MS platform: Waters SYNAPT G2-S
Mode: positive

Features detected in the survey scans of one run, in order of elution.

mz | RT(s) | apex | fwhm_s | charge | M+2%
544.380 | 1220 | 2.8e2 | 2 | - | -
453.420 | 1221 | 2.8e2 | 1 | - | -
588.379 | 1221 | 2.5e2 | 5 | 1 | -
427.072 | 1221 | 2.4e2 | 2 | - | -
790.589 | 1221 | 3.0e2 | 1 | - | -
382.298 | 1221 | 2.5e2 | 2 | - | -
550.328 | 1221 | 2.4e2 | 2 | - | -
528.883 | 1221 | 2.4e2 | 5 | - | -
519.319 | 1221 | 3.0e2 | 5 | - | -
426.076 | 1221 | 4.0e2 | 5 | - | -
452.323 | 1221 | 2.8e2 | 1 | - | -
500.280 | 1221 | 2.6e2 | 6 | - | -
454.429 | 1222 | 3.0e2 | 3 | - | -
550.313 | 1222 | 3.6e2 | 4 | - | -
451.318 | 1222 | 3.2e2 | 7 | - | -
381.801 | 1224 | 2.7e2 | 7 | - | -
279.280 | 1225 | 4.7e2 | 3 | - | -
479.266 | 1225 | 3.7e2 | 7 | - | -
503.322 | 1225 | 3.6e2 | 6 | 1 | -
507.321 | 1225 | 3.0e2 | 1 | - | -
507.115 | 1225 | 2.6e2 | 3 | - | -
645.530 | 1225 | 2.5e2 | 1 | - | -
488.858 | 1225 | 2.5e2 | 1 | - | -
294.220 | 1225 | 2.6e2 | 5 | - | -
367.927 | 1225 | 2.4e2 | 3 | - | -
549.333 | 1226 | 3.8e2 | 4 | - | -
473.830 | 1226 | 3.3e2 | 3 | 2 | -
544.305 | 1226 | 3.1e2 | 5 | - | -
407.218 | 1226 | 3.1e2 | 8 | - | -
455.440 | 1226 | 3.0e2 | 4 | - | -
329.250 | 1227 | 2.8e2 | 8 | - | -
539.206 | 1227 | 4.1e2 | 2 | - | -
512.415 | 1227 | 3.0e2 | 6 | - | -
382.293 | 1227 | 2.7e2 | 3 | - | -
395.764 | 1227 | 3.8e2 | 3 | - | -
294.694 | 1228 | 2.8e2 | 2 | - | -
356.070 | 1228 | 2.5e2 | 10 | - | -
363.311 | 1229 | 3.2e2 | 3 | - | -
536.260 | 1229 | 3.1e2 | 1 | - | -
503.327 | 1229 | 2.4e2 | 1 | - | -
395.258 | 1229 | 3.5e2 | 3 | - | -
555.185 | 1229 | 2.7e2 | 2 | - | -
229.050 | 1229 | 2.6e2 | 2 | - | -
524.309 | 1229 | 2.5e2 | 1 | - | -
451.320 | 1229 | 3.9e2 | 4 | - | -
490.410 | 1229 | 3.8e2 | 5 | - | -
515.352 | 1229 | 2.6e2 | 3 | - | -
272.257 | 1229 | 3.0e2 | 1 | - | -
363.315 | 1229 | 2.9e2 | 1 | - | -
474.327 | 1229 | 2.8e2 | 2 | - | -
473.315 | 1230 | 3.2e2 | 1 | - | -
268.263 | 1230 | 2.7e2 | 1 | - | -
410.792 | 1230 | 2.7e2 | 2 | - | -
429.315 | 1230 | 2.7e2 | 2 | - | -
562.313 | 1230 | 2.6e2 | 2 | - | -
559.386 | 1230 | 2.6e2 | 4 | - | -
564.334 | 1230 | 3.3e2 | 3 | - | -
544.309 | 1230 | 2.6e2 | 2 | - | -
332.268 | 1230 | 3.4e2 | 2 | - | -
434.233 | 1230 | 3.2e2 | 1 | - | -
301.283 | 1230 | 2.6e2 | 2 | - | -
332.729 | 1230 | 2.5e2 | 1 | - | -
540.214 | 1230 | 3.5e2 | 2 | - | -
519.322 | 1231 | 3.1e2 | 2 | - | -
503.322 | 1231 | 2.8e2 | 2 | 1 | -
645.536 | 1231 | 2.7e2 | 5 | - | -
435.246 | 1231 | 2.5e2 | 7 | - | -
388.254 | 1231 | 3.5e2 | 3 | - | -
452.319 | 1231 | 3.5e2 | 5 | - | -
317.197 | 1231 | 3.5e2 | 2 | 2 | -
490.415 | 1231 | 3.5e2 | 12 | - | -
270.315 | 1232 | 3.0e2 | 5 | - | -
329.252 | 1232 | 2.9e2 | 2 | - | -
426.077 | 1232 | 4.6e2 | 1 | - | -
279.278 | 1232 | 3.4e2 | 2 | - | -
588.378 | 1232 | 3.0e2 | 4 | - | -
790.593 | 1232 | 2.4e2 | 2 | - | -
364.316 | 1232 | 2.4e2 | 2 | - | -
452.821 | 1233 | 2.9e2 | 3 | - | -
455.440 | 1233 | 2.5e2 | 3 | - | -
407.221 | 1233 | 3.2e2 | 6 | - | -
386.300 | 1233 | 3.0e2 | 2 | - | -
429.318 | 1233 | 2.7e2 | 3 | - | -
380.337 | 1233 | 2.5e2 | 5 | - | -
524.307 | 1233 | 4.4e2 | 3 | - | -
551.884 | 1233 | 4.4e2 | 1 | - | -
279.280 | 1233 | 3.7e2 | 3 | - | -
453.424 | 1233 | 3.6e2 | 2 | - | -
374.255 | 1233 | 3.3e2 | 2 | - | -
563.348 | 1233 | 3.0e2 | 1 | - | -
559.372 | 1233 | 2.8e2 | 2 | - | -
544.379 | 1233 | 2.4e2 | 4 | - | -
294.215 | 1233 | 2.4e2 | 1 | - | -
503.321 | 1234 | 4.6e2 | 5 | - | -
337.358 | 1234 | 3.6e2 | 4 | - | -
310.331 | 1234 | 3.1e2 | 3 | - | -
372.756 | 1234 | 4.4e2 | 4 | - | -
528.882 | 1234 | 2.9e2 | 2 | - | -
550.315 | 1234 | 3.6e2 | 3 | - | -
294.218 | 1235 | 3.8e2 | 10 | - | -
559.383 | 1235 | 3.7e2 | 2 | - | -
355.369 | 1235 | 3.0e2 | 2 | - | -
468.124 | 1235 | 3.0e2 | 5 | - | -
466.316 | 1235 | 4.1e2 | 5 | - | -
504.322 | 1235 | 2.4e2 | 2 | - | -
550.324 | 1236 | 2.7e2 | 4 | - | -
567.323 | 1236 | 4.1e2 | 1 | - | -
559.375 | 1236 | 3.9e2 | 4 | - | -
332.226 | 1236 | 2.8e2 | 4 | - | -
444.352 | 1236 | 2.4e2 | 3 | - | -
519.324 | 1236 | 3.0e2 | 3 | - | -
242.285 | 1236 | 3.7e2 | 4 | - | -
59.061 | 1236 | 3.7e2 | 11 | - | -
397.298 | 1239 | 2.5e2 | 4 | - | -
317.200 | 1239 | 4.2e2 | 6 | - | -
746.560 | 1239 | 2.7e2 | 10 | - | -
559.377 | 1239 | 4.0e2 | 1 | - | -
317.197 | 1239 | 3.1e2 | 3 | - | -
424.365 | 1239 | 3.0e2 | 4 | - | -
526.425 | 1239 | 2.6e2 | 4 | - | -
565.335 | 1239 | 2.5e2 | 1 | - | -
373.261 | 1239 | 2.5e2 | 1 | - | -
221.033 | 1239 | 2.4e2 | 1 | - | -
454.432 | 1239 | 4.6e2 | 1 | - | -
551.387 | 1239 | 3.6e2 | 1 | - | -
257.260 | 1240 | 2.6e2 | 1 | - | -
451.322 | 1240 | 3.5e2 | 4 | - | -
407.221 | 1240 | 4.1e2 | 7 | - | -
426.076 | 1240 | 3.7e2 | 2 | - | -
563.348 | 1240 | 2.5e2 | 4 | - | -
503.326 | 1241 | 3.8e2 | 6 | - | -
424.361 | 1241 | 4.4e2 | 2 | - | -
568.336 | 1241 | 2.8e2 | 2 | - | -
475.247 | 1241 | 2.7e2 | 5 | - | -
223.066 | 1241 | 2.4e2 | 5 | - | -
588.385 | 1241 | 2.6e2 | 3 | - | -
507.319 | 1241 | 2.9e2 | 6 | - | -
310.329 | 1242 | 3.2e2 | 1 | - | -
356.074 | 1242 | 2.4e2 | 1 | - | -
568.331 | 1242 | 4.2e2 | 8 | - | -
633.390 | 1242 | 3.5e2 | 7 | 1 | -
433.256 | 1242 | 3.4e2 | 6 | - | -
207.032 | 1242 | 2.4e2 | 2 | - | -
559.376 | 1242 | 4.3e2 | 1 | - | -
410.791 | 1242 | 2.9e2 | 1 | - | -
544.307 | 1242 | 3.3e2 | 3 | - | -
444.348 | 1242 | 3.0e2 | 2 | - | -
408.217 | 1242 | 2.5e2 | 2 | - | -
562.313 | 1242 | 2.5e2 | 2 | - | -
433.263 | 1242 | 3.3e2 | 2 | - | -
551.890 | 1242 | 3.0e2 | 5 | - | -
241.234 | 1242 | 2.8e2 | 3 | - | -
465.390 | 1242 | 2.5e2 | 2 | - | -
279.282 | 1242 | 2.5e2 | 6 | - | -
474.324 | 1242 | 2.5e2 | 10 | - | -
337.354 | 1243 | 2.6e2 | 2 | - | -
355.370 | 1243 | 2.4e2 | 5 | - | -
348.326 | 1243 | 3.9e2 | 2 | - | -
382.291 | 1243 | 3.8e2 | 5 | - | -
304.299 | 1243 | 3.2e2 | 2 | - | -
302.290 | 1243 | 3.1e2 | 11 | - | -
464.250 | 1243 | 3.1e2 | 2 | - | -
564.327 | 1243 | 2.7e2 | 4 | - | -
327.337 | 1243 | 2.4e2 | 2 | - | -
702.536 | 1243 | 3.0e2 | 3 | - | -
588.376 | 1244 | 2.9e2 | 4 | 1 | -
528.882 | 1244 | 2.5e2 | 4 | - | -
332.268 | 1244 | 2.8e2 | 2 | - | -
468.392 | 1244 | 2.8e2 | 2 | - | -
294.215 | 1245 | 3.4e2 | 2 | - | -
413.338 | 1245 | 2.8e2 | 6 | - | -
544.303 | 1245 | 2.5e2 | 2 | - | -
450.821 | 1245 | 4.1e2 | 1 | - | -
466.817 | 1245 | 2.9e2 | 4 | - | -
198.186 | 1245 | 4.0e2 | 6 | - | -
385.296 | 1245 | 3.6e2 | 2 | - | -
746.564 | 1245 | 3.0e2 | 5 | 1 | -
452.318 | 1245 | 3.7e2 | 1 | - | -
562.314 | 1245 | 3.0e2 | 1 | - | -
544.382 | 1246 | 3.1e2 | 3 | - | -
464.248 | 1246 | 2.5e2 | 1 | - | -
430.322 | 1246 | 4.1e2 | 6 | - | -
702.536 | 1246 | 3.6e2 | 3 | 1 | -
550.313 | 1246 | 3.4e2 | 2 | - | -
410.291 | 1246 | 4.0e2 | 1 | - | -
374.260 | 1246 | 3.0e2 | 2 | - | -
444.354 | 1246 | 2.6e2 | 3 | - | -
455.441 | 1246 | 2.6e2 | 3 | - | -
450.818 | 1246 | 4.7e2 | 2 | - | -
337.356 | 1247 | 4.8e2 | 1 | - | -
544.308 | 1247 | 2.6e2 | 2 | - | -
207.033 | 1247 | 2.8e2 | 3 | - | -
559.378 | 1247 | 2.4e2 | 3 | - | -
434.245 | 1247 | 4.5e2 | 2 | - | -
304.299 | 1248 | 3.2e2 | 2 | - | -
489.265 | 1248 | 3.1e2 | 3 | - | -
317.200 | 1248 | 2.9e2 | 4 | - | -
504.319 | 1248 | 2.6e2 | 7 | - | -
338.969 | 1248 | 2.8e2 | 2 | - | -
408.343 | 1248 | 2.8e2 | 1 | - | -
702.545 | 1248 | 2.6e2 | 1 | - | -
279.280 | 1248 | 3.2e2 | 2 | - | -
356.071 | 1248 | 3.0e2 | 3 | - | -
395.758 | 1248 | 2.7e2 | 2 | - | -
503.320 | 1248 | 3.0e2 | 2 | - | -
327.337 | 1248 | 2.4e2 | 7 | - | -
355.367 | 1248 | 2.4e2 | 1 | - | -
544.305 | 1249 | 2.6e2 | 2 | - | -
488.353 | 1249 | 2.8e2 | 6 | - | -
426.073 | 1249 | 2.5e2 | 3 | - | -
702.533 | 1249 | 3.0e2 | 4 | - | -
563.347 | 1249 | 3.0e2 | 2 | - | -
242.285 | 1249 | 4.2e2 | 2 | - | -
633.396 | 1249 | 2.6e2 | 2 | - | -
434.238 | 1250 | 4.3e2 | 3 | - | -
372.756 | 1250 | 4.0e2 | 1 | - | -
268.265 | 1250 | 3.2e2 | 2 | - | -
425.300 | 1250 | 2.6e2 | 3 | - | -
509.418 | 1250 | 2.6e2 | 5 | - | -
266.209 | 1250 | 3.3e2 | 5 | - | -
551.888 | 1250 | 2.7e2 | 3 | - | -
372.752 | 1251 | 2.9e2 | 3 | - | -
244.228 | 1251 | 4.5e2 | 4 | - | -
633.387 | 1251 | 3.6e2 | 4 | - | -
468.388 | 1252 | 4.8e2 | 7 | - | -
564.330 | 1252 | 2.8e2 | 3 | - | -
223.064 | 1252 | 2.6e2 | 6 | - | -
519.319 | 1253 | 3.1e2 | 4 | - | -
369.292 | 1253 | 2.4e2 | 4 | - | -
424.360 | 1253 | 2.9e2 | 4 | - | -
488.353 | 1253 | 2.7e2 | 5 | - | -
281.052 | 1254 | 4.3e2 | 15 | - | -
570.462 | 1254 | 2.9e2 | 2 | - | -
544.306 | 1254 | 2.8e2 | 3 | - | -
221.030 | 1254 | 2.7e2 | 7 | - | -
336.346 | 1255 | 4.2e2 | 2 | - | -
489.262 | 1255 | 2.6e2 | 5 | - | -
317.200 | 1255 | 3.7e2 | 1 | - | -
490.411 | 1255 | 3.5e2 | 11 | - | -
563.347 | 1255 | 2.9e2 | 7 | - | -
633.394 | 1255 | 2.6e2 | 6 | - | -
372.100 | 1255 | 3.1e2 | 2 | - | -
374.258 | 1255 | 2.7e2 | 2 | - | -
658.515 | 1255 | 2.7e2 | 7 | - | -
556.437 | 1255 | 3.4e2 | 3 | - | -
517.370 | 1255 | 4.0e2 | 8 | - | -
337.358 | 1255 | 3.8e2 | 9 | - | -
564.330 | 1255 | 2.5e2 | 1 | - | -
478.263 | 1256 | 4.4e2 | 2 | - | -
381.802 | 1256 | 3.2e2 | 2 | - | -
129.102 | 1256 | 2.9e2 | 2 | - | -
746.564 | 1256 | 2.8e2 | 2 | - | -
371.105 | 1256 | 3.5e2 | 2 | - | -
373.257 | 1256 | 3.5e2 | 3 | - | -
240.271 | 1256 | 3.4e2 | 3 | - | -
353.349 | 1256 | 3.1e2 | 2 | - | -
158.997 | 1257 | 4.7e2 | 3 | - | -
369.281 | 1257 | 3.6e2 | 3 | 1 | -
467.126 | 1257 | 4.2e2 | 2 | - | -
302.287 | 1258 | 2.6e2 | 3 | - | -
410.297 | 1258 | 2.5e2 | 2 | - | -
588.380 | 1258 | 3.5e2 | 5 | - | -
334.338 | 1258 | 2.9e2 | 5 | - | -
369.290 | 1258 | 2.8e2 | 1 | - | -
346.311 | 1258 | 4.7e2 | 4 | - | -
407.226 | 1258 | 3.5e2 | 2 | - | -
519.324 | 1258 | 2.8e2 | 4 | - | -
550.318 | 1258 | 4.1e2 | 4 | - | -
337.354 | 1259 | 3.0e2 | 1 | - | -
614.484 | 1259 | 3.0e2 | 3 | - | -
317.701 | 1259 | 3.1e2 | 2 | - | -
337.358 | 1259 | 4.6e2 | 1 | 1 | -
556.443 | 1259 | 3.3e2 | 6 | - | -
372.755 | 1259 | 4.0e2 | 1 | - | -
451.319 | 1259 | 3.4e2 | 2 | - | -
346.307 | 1259 | 3.2e2 | 1 | - | -
157.975 | 1259 | 2.5e2 | 3 | - | -
434.232 | 1260 | 3.4e2 | 1 | - | -
395.766 | 1260 | 2.9e2 | 1 | - | -
444.352 | 1260 | 2.7e2 | 2 | - | -
702.536 | 1260 | 3.5e2 | 14 | - | -
410.790 | 1260 | 3.4e2 | 2 | - | -
347.315 | 1260 | 2.7e2 | 3 | - | -
354.286 | 1260 | 4.0e2 | 6 | - | -
658.510 | 1260 | 3.8e2 | 5 | - | -
270.316 | 1260 | 3.4e2 | 2 | - | -
336.343 | 1260 | 3.3e2 | 2 | - | -
512.415 | 1260 | 3.3e2 | 1 | - | -
614.486 | 1260 | 2.6e2 | 1 | - | -
281.052 | 1261 | 4.8e2 | 6 | - | -
519.319 | 1261 | 3.0e2 | 2 | - | -
468.124 | 1261 | 3.0e2 | 3 | - | -
550.324 | 1261 | 2.5e2 | 2 | - | -
490.414 | 1261 | 3.5e2 | 5 | - | -
659.511 | 1261 | 2.5e2 | 3 | - | -
474.325 | 1261 | 2.4e2 | 2 | - | -
451.323 | 1261 | 4.0e2 | 2 | - | -
551.889 | 1261 | 2.9e2 | 1 | - | -
327.339 | 1261 | 2.5e2 | 4 | - | -
410.283 | 1262 | 2.8e2 | 1 | - | -
329.250 | 1262 | 2.6e2 | 3 | - | -
570.460 | 1262 | 2.7e2 | 1 | - | -
452.320 | 1262 | 4.9e2 | 2 | - | -
338.968 | 1262 | 2.5e2 | 1 | - | -
549.330 | 1262 | 4.9e2 | 3 | - | -
407.221 | 1262 | 4.1e2 | 4 | - | -
507.324 | 1262 | 3.0e2 | 2 | - | -
600.467 | 1262 | 2.6e2 | 11 | - | -
382.289 | 1262 | 2.5e2 | 2 | - | -
258.280 | 1263 | 2.9e2 | 2 | - | -
563.347 | 1263 | 2.8e2 | 6 | 1 | -
644.496 | 1263 | 2.4e2 | 1 | - | -
348.328 | 1263 | 3.0e2 | 5 | - | -
444.350 | 1263 | 2.6e2 | 3 | - | -
373.260 | 1263 | 2.5e2 | 2 | - | -
633.387 | 1263 | 3.3e2 | 4 | - | -
434.250 | 1263 | 3.3e2 | 3 | - | -
564.331 | 1263 | 2.8e2 | 4 | - | -
507.345 | 1263 | 2.4e2 | 2 | - | -
466.314 | 1264 | 3.5e2 | 1 | - | -
658.517 | 1264 | 3.8e2 | 4 | - | -
473.828 | 1264 | 4.1e2 | 5 | 2 | -
129.103 | 1264 | 3.3e2 | 5 | - | -
550.319 | 1264 | 3.4e2 | 1 | - | -
450.344 | 1264 | 2.6e2 | 7 | - | -
633.389 | 1264 | 3.4e2 | 7 | - | -
451.324 | 1265 | 3.6e2 | 4 | - | -
286.339 | 1265 | 3.5e2 | 6 | - | -
564.337 | 1265 | 2.6e2 | 7 | - | -
702.542 | 1265 | 2.8e2 | 4 | - | -
427.076 | 1265 | 2.8e2 | 4 | - | -
382.292 | 1265 | 2.6e2 | 5 | - | -
329.316 | 1267 | 2.7e2 | 5 | - | -
410.291 | 1267 | 3.9e2 | 6 | 2 | -
466.319 | 1267 | 3.5e2 | 5 | - | -
614.479 | 1267 | 3.0e2 | 4 | - | -
551.887 | 1267 | 3.0e2 | 8 | - | -
426.076 | 1267 | 4.2e2 | 6 | - | -
544.383 | 1267 | 2.5e2 | 3 | - | -
746.565 | 1267 | 2.5e2 | 8 | 1 | -
329.252 | 1268 | 3.2e2 | 5 | - | -
304.300 | 1268 | 3.7e2 | 6 | - | -
268.264 | 1268 | 3.3e2 | 3 | - | -
550.314 | 1268 | 3.9e2 | 4 | - | -
468.127 | 1268 | 3.3e2 | 5 | - | -
395.763 | 1269 | 3.9e2 | 1 | - | -
294.217 | 1269 | 3.8e2 | 2 | - | -
450.825 | 1269 | 2.6e2 | 1 | - | -
332.228 | 1269 | 2.4e2 | 1 | - | -
336.345 | 1269 | 3.6e2 | 9 | - | -
372.758 | 1269 | 3.4e2 | 7 | - | -
158.012 | 1269 | 3.2e2 | 1 | - | -
588.380 | 1270 | 3.5e2 | 1 | - | -
339.338 | 1270 | 2.6e2 | 3 | - | -
503.321 | 1270 | 4.0e2 | 2 | 1 | -
551.328 | 1270 | 3.1e2 | 4 | - | -
564.334 | 1270 | 2.9e2 | 3 | - | -
434.241 | 1270 | 4.9e2 | 4 | - | -
570.464 | 1270 | 2.4e2 | 2 | - | -
452.416 | 1271 | 3.3e2 | 1 | - | -
615.490 | 1271 | 2.6e2 | 3 | - | -
434.249 | 1271 | 3.3e2 | 2 | - | -
659.515 | 1271 | 2.6e2 | 1 | - | -
369.286 | 1272 | 3.6e2 | 1 | - | -
451.318 | 1272 | 3.5e2 | 5 | - | -
347.183 | 1272 | 3.0e2 | 5 | - | -
355.369 | 1272 | 2.7e2 | 1 | - | -
268.303 | 1272 | 4.5e2 | 2 | - | -
450.341 | 1272 | 2.6e2 | 3 | - | -
473.823 | 1272 | 4.0e2 | 5 | - | -
466.316 | 1272 | 3.9e2 | 4 | - | -
310.331 | 1272 | 2.9e2 | 1 | - | -
519.321 | 1273 | 2.8e2 | 2 | - | -
453.425 | 1273 | 2.7e2 | 4 | - | -
374.257 | 1274 | 2.7e2 | 3 | - | -
563.352 | 1274 | 2.4e2 | 4 | - | -
475.247 | 1274 | 2.4e2 | 5 | - | -
507.321 | 1274 | 3.1e2 | 2 | - | -
544.381 | 1274 | 3.0e2 | 1 | - | -
490.402 | 1274 | 2.8e2 | 2 | - | -
530.385 | 1274 | 2.6e2 | 1 | - | -
556.445 | 1274 | 2.7e2 | 3 | - | -
258.281 | 1275 | 3.1e2 | 5 | - | -
551.388 | 1275 | 4.3e2 | 2 | - | -
463.243 | 1275 | 3.4e2 | 2 | - | -
503.325 | 1275 | 3.0e2 | 2 | - | -
614.477 | 1275 | 2.7e2 | 1 | - | -
427.075 | 1275 | 2.6e2 | 5 | - | -
372.755 | 1276 | 3.4e2 | 3 | - | -
149.060 | 1276 | 3.5e2 | 5 | - | -
550.317 | 1276 | 4.3e2 | 2 | - | -
425.302 | 1276 | 2.9e2 | 7 | - | -
382.289 | 1276 | 3.6e2 | 3 | - | -
551.382 | 1276 | 3.4e2 | 2 | 2 | -
296.194 | 1276 | 2.4e2 | 3 | - | -
317.199 | 1277 | 4.3e2 | 1 | - | -
304.301 | 1277 | 3.7e2 | 2 | - | -
407.222 | 1277 | 3.5e2 | 1 | - | -
507.115 | 1277 | 2.6e2 | 9 | - | -
658.519 | 1277 | 4.4e2 | 2 | - | -
